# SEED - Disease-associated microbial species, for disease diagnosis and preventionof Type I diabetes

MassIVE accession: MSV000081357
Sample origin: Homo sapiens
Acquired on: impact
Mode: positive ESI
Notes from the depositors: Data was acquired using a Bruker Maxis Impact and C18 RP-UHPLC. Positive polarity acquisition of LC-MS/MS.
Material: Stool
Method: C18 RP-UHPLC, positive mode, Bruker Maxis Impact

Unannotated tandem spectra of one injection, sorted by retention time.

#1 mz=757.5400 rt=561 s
strong (>30%): 757.5396
weak (<5%): 117.0938 175.1385 447.3068 505.3495 621.4379 737.5153 754.5294 755.5807

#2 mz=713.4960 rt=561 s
strong (>30%): 713.4929
weak (<5%): 117.0954 438.3123 447.3063 505.3496 621.4442 643.4475 690.4929 690.9899 710.4760 710.5090 710.5480 711.0012 711.4785

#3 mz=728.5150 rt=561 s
strong (>30%): 725.5172 725.8511 726.1870 726.5185
medium (5-30%): 726.8526 728.5144
weak (<5%): 663.4786 725.3666 725.4229 725.7009 726.0189 726.0820 726.5961 726.9993

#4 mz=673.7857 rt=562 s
strong (>30%): 337.1139 365.1472 673.7894
medium (5-30%): 195.1450 309.2626 337.2659 355.2715 357.2867 639.4773 654.4465 670.4656 670.5182 671.5224

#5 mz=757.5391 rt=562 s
strong (>30%): 757.5390
weak (<5%): 117.0956 389.2594 447.3036 505.3499 563.3874 755.5821

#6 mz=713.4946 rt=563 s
strong (>30%): 713.4938
medium (5-30%): 711.5490
weak (<5%): 308.9123 337.1123 398.8880 399.2201 467.3317 643.4406 679.4697 690.4851 690.9898 691.5031 710.4730 711.4881

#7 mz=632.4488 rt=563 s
strong (>30%): 226.9567 629.4276 629.7590 630.0928 630.4294 632.4460
medium (5-30%): 158.9685 362.9364 365.1452 629.4970 630.7614 630.9418
weak (<5%): 337.1161 628.9115

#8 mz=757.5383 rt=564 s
strong (>30%): 757.5387
weak (<5%): 117.0943 389.2616 447.3012 505.3466 563.3885 621.4299

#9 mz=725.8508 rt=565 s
strong (>30%): 725.8506
medium (5-30%): 722.4872 722.8219 723.4993
weak (<5%): 337.1139 351.2362 409.2782 438.3043 467.3229 621.4310 722.1578 723.1609 723.8303 724.1467

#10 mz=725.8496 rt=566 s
strong (>30%): 725.8510
medium (5-30%): 722.4909 722.8201 723.1545 723.4916
weak (<5%): 337.1168 389.2672 409.2807 438.2967 447.3041 505.3555 563.3958 722.1494 724.1358

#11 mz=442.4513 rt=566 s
strong (>30%): 442.4528
weak (<5%): 72.0841 109.1039 135.1205 240.9243 389.1721

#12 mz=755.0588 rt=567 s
strong (>30%): 117.0944 175.1385 389.2630 447.3044 505.3458 563.3898 621.4384 679.4761 737.5198 751.5183 751.8400 752.5153 753.4933 753.5582
